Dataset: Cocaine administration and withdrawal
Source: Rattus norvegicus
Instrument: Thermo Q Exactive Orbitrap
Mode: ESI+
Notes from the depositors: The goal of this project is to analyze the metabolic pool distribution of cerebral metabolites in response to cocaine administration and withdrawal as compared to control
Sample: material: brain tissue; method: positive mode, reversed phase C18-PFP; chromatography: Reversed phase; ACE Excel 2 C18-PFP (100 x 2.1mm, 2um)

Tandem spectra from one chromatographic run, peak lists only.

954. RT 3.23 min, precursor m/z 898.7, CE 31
vs [over 70%] | 845.8
s [30 to 70%] | 845.0
m [10 to 30%] | 563.6, 817.8, 836.8, 877.8
w [up to 10%] | 600.9, 732.2, 755.7, 813.6, 850.8, 859.6, 878.8, 885.4

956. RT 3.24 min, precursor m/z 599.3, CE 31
vs [over 70%] | 564.0
m [10 to 30%] | 521.0, 561.8, 562.9, 570.5, 576.9
w [up to 10%] | 423.3, 439.5, 492.3, 507.1, 535.3, 542.7, 582.7, 586.1

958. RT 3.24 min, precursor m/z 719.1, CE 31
vs [over 70%] | 570.4, 674.7
s [30 to 70%] | 520.7, 561.7, 571.0, 606.0, 609.3, 613.7, 655.7, 663.6, 706.7
m [10 to 30%] | 563.7, 606.7, 707.5

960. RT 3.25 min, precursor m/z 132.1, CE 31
vs [over 70%] | 86.1

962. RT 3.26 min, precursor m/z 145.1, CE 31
vs [over 70%] | 85.1
s [30 to 70%] | 127.0
w [up to 10%] | 86.1, 103.0

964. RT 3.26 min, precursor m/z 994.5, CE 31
vs [over 70%] | 866.5
s [30 to 70%] | 927.9
m [10 to 30%] | 890.2
w [up to 10%] | 385.1, 822.5, 860.9, 883.9, 922.0, 927.3, 950.6

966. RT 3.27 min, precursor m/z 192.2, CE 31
vs [over 70%] | 150.0
s [30 to 70%] | 123.1, 137.1, 192.1
m [10 to 30%] | 147.1, 151.1, 165.1
w [up to 10%] | 122.2, 133.1, 146.1, 160.1, 163.2, 174.1, 175.2

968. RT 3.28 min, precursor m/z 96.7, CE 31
vs [over 70%] | 69.1, 79.1
s [30 to 70%] | 55.1
m [10 to 30%] | 56.4, 68.1
w [up to 10%] | 63.3, 81.2

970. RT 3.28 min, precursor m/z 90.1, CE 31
vs [over 70%] | 62.0, 72.0
s [30 to 70%] | 61.1
w [up to 10%] | 59.9

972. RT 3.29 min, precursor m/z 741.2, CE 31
vs [over 70%] | 668.7, 673.6, 682.5
s [30 to 70%] | 624.1, 632.8, 677.3
m [10 to 30%] | 515.3, 548.3, 619.0, 633.5, 659.6, 660.6, 687.3, 723.2

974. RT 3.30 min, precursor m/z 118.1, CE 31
vs [over 70%] | 72.1

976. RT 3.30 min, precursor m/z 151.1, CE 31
vs [over 70%] | 123.1
s [30 to 70%] | 124.1
w [up to 10%] | 107.1, 133.2

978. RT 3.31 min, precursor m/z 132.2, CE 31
vs [over 70%] | 86.2

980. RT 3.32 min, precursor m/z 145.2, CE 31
vs [over 70%] | 85.1
s [30 to 70%] | 127.0
w [up to 10%] | 86.1, 103.1

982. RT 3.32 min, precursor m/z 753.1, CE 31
vs [over 70%] | 622.0
s [30 to 70%] | 613.0, 678.3, 679.0
m [10 to 30%] | 631.0, 673.6, 687.5
w [up to 10%] | 580.5, 623.0, 664.4, 665.4, 669.3, 734.7, 743.9

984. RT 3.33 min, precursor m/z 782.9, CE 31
vs [over 70%] | 723.8, 724.5
s [30 to 70%] | 674.3, 675.0, 686.3
m [10 to 30%] | 599.4, 687.4
w [up to 10%] | 569.2, 600.4, 616.3, 624.9, 709.9, 715.1, 764.6

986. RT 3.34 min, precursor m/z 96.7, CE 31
vs [over 70%] | 69.1
s [30 to 70%] | 55.1, 79.2
m [10 to 30%] | 67.1, 68.1
w [up to 10%] | 53.0, 97.1

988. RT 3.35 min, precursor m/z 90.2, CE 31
vs [over 70%] | 61.8, 72.1
m [10 to 30%] | 60.9
w [up to 10%] | 73.1

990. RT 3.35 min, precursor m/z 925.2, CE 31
vs [over 70%] | 816.4, 817.1, 865.9, 866.6
s [30 to 70%] | 686.4, 807.8
m [10 to 30%] | 599.4, 687.4, 767.1, 802.5, 857.2, 858.2, 900.4
w [up to 10%] | 569.3

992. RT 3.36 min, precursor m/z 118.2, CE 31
vs [over 70%] | 72.1

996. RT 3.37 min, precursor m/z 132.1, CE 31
vs [over 70%] | 86.1

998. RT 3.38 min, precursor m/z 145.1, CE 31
vs [over 70%] | 85.1
s [30 to 70%] | 127.1
w [up to 10%] | 86.1, 103.2

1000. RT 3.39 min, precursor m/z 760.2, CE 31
vs [over 70%] | 594.1, 701.5
s [30 to 70%] | 387.2, 583.3, 658.0, 742.2
m [10 to 30%] | 270.1, 330.2, 333.1, 584.3, 595.0, 696.4, 702.4, 751.0

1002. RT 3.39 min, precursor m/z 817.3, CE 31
vs [over 70%] | 758.7
s [30 to 70%] | 319.2, 387.3, 583.3, 799.3, 800.2
m [10 to 30%] | 447.2, 584.4, 593.9, 648.9, 658.0, 696.4, 731.6, 759.7

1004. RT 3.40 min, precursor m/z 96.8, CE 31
vs [over 70%] | 69.2
s [30 to 70%] | 55.1, 79.2
w [up to 10%] | 67.1, 68.2

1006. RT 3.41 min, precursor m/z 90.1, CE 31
vs [over 70%] | 72.0
s [30 to 70%] | 61.8
m [10 to 30%] | 61.1
w [up to 10%] | 60.2

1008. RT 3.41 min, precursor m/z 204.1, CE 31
vs [over 70%] | 158.1, 186.0

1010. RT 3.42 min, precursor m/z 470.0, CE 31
vs [over 70%] | 396.1
s [30 to 70%] | 451.4, 452.2
m [10 to 30%] | 397.2, 408.9, 410.1, 423.1, 424.2, 425.2, 441.2, 453.2
w [up to 10%] | 381.3, 455.9, 461.6

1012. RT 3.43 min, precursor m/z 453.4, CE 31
vs [over 70%] | 435.4
m [10 to 30%] | 209.2, 436.3
w [up to 10%] | 210.2, 226.3, 336.3

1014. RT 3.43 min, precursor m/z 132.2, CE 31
vs [over 70%] | 86.1
